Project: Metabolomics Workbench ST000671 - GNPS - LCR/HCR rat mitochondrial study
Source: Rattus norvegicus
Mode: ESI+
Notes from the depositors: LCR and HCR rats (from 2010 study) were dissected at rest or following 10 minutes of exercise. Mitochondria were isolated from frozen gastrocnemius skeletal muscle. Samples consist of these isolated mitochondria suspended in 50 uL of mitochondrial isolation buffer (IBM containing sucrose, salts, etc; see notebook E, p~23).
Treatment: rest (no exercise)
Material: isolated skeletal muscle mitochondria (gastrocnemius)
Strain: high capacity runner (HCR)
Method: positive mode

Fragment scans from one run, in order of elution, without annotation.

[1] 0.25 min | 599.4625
133.079 <100>
177.103 <61>
89.056 <46>
221.129 <30>
73.026 <20>
597.936 <18>
168.099 <17>
353.200 <16>
503.283 <15>
87.041 <15>
339.703 <14>
415.240 <14>
547.310 <14>
155.092 <13>
397.223 <13>
371.209 <13>
146.087 <12>
265.152 <12>

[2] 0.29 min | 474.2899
465.756 <100>
133.078 <31>
177.104 <26>
457.242 <24>
89.056 <22>
235.108 <18>
103.035 <15>
411.212 <12>
221.131 <12>
429.218 <10>
73.028 <8>
207.107 <8>
309.182 <7>
323.162 <6>
265.148 <5>
467.093 <5>
464.276 <5>
199.112 <5>

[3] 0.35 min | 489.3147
489.314 <100>
480.800 <68>
472.287 <21>
133.086 <20>
89.061 <12>
177.111 <11>
221.140 <5>
353.218 <4>
308.853 <4>
292.874 <4>
481.303 <3>
112.894 <3>
199.124 <3>
265.163 <3>
155.098 <3>
428.259 <3>
397.241 <2>
243.151 <2>

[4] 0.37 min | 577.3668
577.365 <100>
419.034 <44>
517.013 <44>
568.851 <30>
133.085 <14>
136.940 <12>
234.917 <11>
528.222 <11>
381.076 <9>
575.444 <7>
221.136 <6>
177.110 <6>
517.153 <5>
89.060 <5>
560.333 <4>
569.360 <4>
309.188 <3>
256.982 <3>

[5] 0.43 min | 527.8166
527.818 <100>
519.304 <42>
497.234 <24>
365.157 <15>
453.213 <15>
409.182 <13>
321.130 <11>
133.086 <8>
89.060 <6>
177.110 <5>
519.802 <5>
511.235 <5>
277.104 <4>
309.191 <3>
240.117 <3>
262.130 <3>
463.241 <3>
259.207 <2>

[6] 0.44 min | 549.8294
549.829 <100>
541.314 <30>
541.259 <16>
497.234 <14>
365.157 <10>
409.183 <9>
453.209 <9>
133.085 <7>
321.130 <6>
177.110 <5>
89.060 <4>
240.116 <3>
284.140 <3>
541.822 <3>
262.127 <3>
485.255 <2>
397.239 <2>
309.190 <2>

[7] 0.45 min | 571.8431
571.843 <100>
563.328 <19>
541.260 <14>
497.239 <10>
133.085 <6>
409.179 <5>
453.208 <5>
321.132 <4>
365.152 <4>
89.062 <4>
177.112 <3>
353.220 <3>
262.128 <3>
555.254 <2>
240.114 <2>
284.144 <2>
507.265 <2>
259.203 <2>

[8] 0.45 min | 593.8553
593.855 <100>
585.342 <13>
541.257 <12>
585.279 <8>
497.239 <8>
453.209 <7>
133.085 <6>
409.185 <5>
555.254 <4>
585.306 <4>
365.152 <4>
284.139 <3>
177.110 <3>
89.060 <3>
321.127 <2>
221.134 <2>
585.858 <2>
353.225 <2>

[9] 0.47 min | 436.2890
436.292 <100>
427.778 <14>
277.216 <9>
371.715 <9>
103.040 <9>
121.067 <8>
323.171 <7>
57.073 <7>
233.187 <7>
165.093 <6>
177.110 <6>
209.116 <6>
147.081 <6>
89.062 <5>
133.086 <4>
401.153 <4>
341.181 <4>
119.050 <4>

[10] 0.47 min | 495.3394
495.339 <100>
486.825 <64>
133.087 <27>
177.113 <18>
478.313 <17>
89.061 <15>
283.175 <11>
459.276 <9>
327.201 <9>
221.138 <9>
415.252 <9>
239.149 <8>
371.226 <7>
147.081 <6>
476.307 <6>
487.328 <5>
435.207 <5>
300.200 <5>

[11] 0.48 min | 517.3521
517.352 <100>
508.840 <45>
133.087 <20>
177.112 <14>
500.326 <11>
89.062 <11>
221.139 <8>
459.282 <7>
327.201 <6>
283.175 <6>
415.253 <5>
371.227 <5>
503.305 <4>
476.310 <4>
147.082 <4>
509.337 <4>
239.149 <4>
265.165 <3>

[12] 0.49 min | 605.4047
605.403 <100>
596.892 <17>
133.087 <8>
588.368 <5>
177.113 <4>
89.062 <3>
564.358 <3>
221.140 <3>
459.279 <3>
547.338 <2>
371.222 <2>
415.254 <2>
503.306 <2>
597.394 <2>
147.080 <2>
259.207 <2>
388.255 <2>
432.277 <2>

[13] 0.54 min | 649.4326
649.425 <100>
640.916 <17>
133.085 <7>
177.111 <5>
89.060 <4>
221.138 <3>
608.382 <2>
641.417 <2>
277.215 <2>
503.308 <2>
520.331 <2>
635.386 <1>
632.396 <1>
520.243 <1>
459.281 <1>
547.325 <1>
175.095 <1>
147.079 <1>

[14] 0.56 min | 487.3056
487.304 <100>
277.217 <7>
422.735 <6>
147.079 <5>
233.187 <5>
89.062 <4>
103.040 <3>
191.090 <3>
57.074 <2>
478.803 <2>
165.089 <2>
245.182 <2>
205.069 <2>
374.737 <2>
121.064 <2>
133.085 <2>
117.021 <2>
113.135 <2>

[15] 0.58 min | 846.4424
415.211 <100>
432.238 <41>
846.438 <27>
119.085 <12>
281.139 <6>
135.080 <3>

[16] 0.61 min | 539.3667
539.365 <100>
530.853 <47>
133.086 <19>
177.112 <12>
89.061 <11>
522.337 <7>
221.138 <6>
327.203 <6>
371.226 <5>
474.792 <5>
531.351 <5>
459.277 <5>
415.254 <5>
503.306 <4>
283.177 <4>
147.080 <4>
520.331 <3>
57.073 <3>

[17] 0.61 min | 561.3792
561.378 <100>
552.864 <37>
133.085 <14>
177.111 <9>
89.061 <7>
496.806 <5>
221.138 <5>
544.352 <4>
277.216 <4>
503.308 <4>
371.228 <4>
327.201 <3>
415.253 <3>
547.331 <3>
520.334 <3>
459.280 <3>
233.191 <3>
309.188 <3>

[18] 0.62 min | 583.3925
583.390 <100>
574.877 <38>
133.086 <16>
177.111 <11>
89.060 <9>
221.137 <6>
518.815 <5>
564.361 <5>
575.379 <4>
547.329 <4>
415.253 <4>
503.303 <4>
566.365 <4>
371.228 <4>
277.215 <4>
327.200 <4>
459.279 <3>
233.189 <3>

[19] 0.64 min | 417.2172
417.217 <100>
119.086 <67>
120.089 <44>
121.093 <11>
135.080 <5>
137.088 <4>
288.141 <3>
278.111 <3>
136.084 <3>
117.074 <2>
118.074 <2>
115.053 <2>
133.064 <2>
104.062 <2>
91.055 <2>
297.121 <2>
107.091 <1>
108.090 <1>

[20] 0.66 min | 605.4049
605.404 <100>
596.890 <32>
133.086 <12>
177.112 <9>
89.061 <6>
221.138 <5>
564.358 <4>
547.328 <4>
503.305 <3>
371.227 <3>
588.379 <3>
415.254 <3>
459.282 <3>
277.215 <2>
597.388 <2>
327.202 <2>
520.331 <2>
233.189 <2>

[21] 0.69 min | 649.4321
649.427 <100>
640.915 <16>
133.086 <8>
177.111 <5>
89.061 <4>
221.138 <3>
608.382 <3>
591.359 <2>
632.387 <2>
547.334 <2>
641.421 <2>
277.217 <2>
564.354 <2>
415.251 <2>
397.247 <2>
259.205 <1>
265.164 <1>
303.233 <1>

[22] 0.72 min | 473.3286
473.328 <100>
464.815 <83>
408.752 <38>
133.087 <26>
277.217 <20>
177.113 <18>
89.061 <16>
121.066 <16>
233.190 <14>
57.073 <14>
165.091 <10>
221.140 <9>
456.301 <7>
400.237 <6>
147.080 <6>
209.118 <6>
459.279 <5>
265.166 <5>

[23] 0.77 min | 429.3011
429.301 <100>
420.787 <90>
364.725 <33>
133.085 <24>
121.065 <24>
57.073 <22>
277.216 <19>
89.061 <18>
165.091 <15>
177.112 <15>
233.190 <14>
209.116 <8>
356.212 <8>
147.080 <7>
221.139 <7>
421.291 <5>
415.255 <5>
113.134 <4>

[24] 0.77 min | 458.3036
458.304 <100>
449.790 <50>
393.729 <19>
277.215 <11>
233.188 <7>
57.072 <6>
165.093 <6>
121.065 <6>
133.086 <5>
177.113 <5>
209.113 <4>
89.062 <4>
103.038 <4>
385.215 <4>
147.076 <3>
131.072 <3>
440.786 <3>
191.091 <3>

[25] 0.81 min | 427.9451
121.065 <100>
235.112 <62>
371.718 <58>
165.094 <52>
131.070 <46>
419.782 <21>

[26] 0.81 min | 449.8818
277.216 <100>
89.064 <52>
121.064 <38>
385.214 <36>
386.735 <27>
57.073 <21>
191.097 <13>

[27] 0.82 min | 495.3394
495.340 <100>
486.827 <69>
430.764 <32>
133.086 <17>
277.216 <16>
233.191 <11>
121.065 <11>
177.113 <11>
89.062 <11>
57.073 <8>
165.091 <7>
221.138 <6>
422.253 <4>
487.328 <4>
209.118 <4>
147.080 <3>
265.165 <3>
321.242 <3>

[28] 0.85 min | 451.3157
451.314 <100>
442.800 <91>
386.738 <43>
133.086 <26>
121.065 <25>
57.073 <23>
277.216 <21>
89.061 <19>
177.112 <17>
233.190 <16>
165.090 <15>
378.225 <8>
209.117 <8>
221.138 <7>
147.080 <7>
443.302 <6>
265.165 <5>
87.044 <4>

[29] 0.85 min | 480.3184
480.315 <100>
471.803 <47>
415.740 <19>
277.215 <12>
233.188 <9>
121.064 <8>
57.072 <7>
133.085 <7>
177.113 <7>
165.089 <5>
89.059 <5>
191.091 <4>
407.228 <4>
103.040 <4>
147.078 <4>
472.307 <3>
235.116 <3>
367.196 <3>

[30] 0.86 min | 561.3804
561.378 <100>
552.864 <32>
496.804 <11>
133.085 <8>
277.215 <8>
233.190 <7>
177.111 <6>
89.060 <4>
121.065 <3>
165.090 <3>
553.362 <3>
221.138 <2>
175.094 <2>
57.071 <2>
265.166 <2>
147.079 <2>
488.292 <2>
321.244 <1>
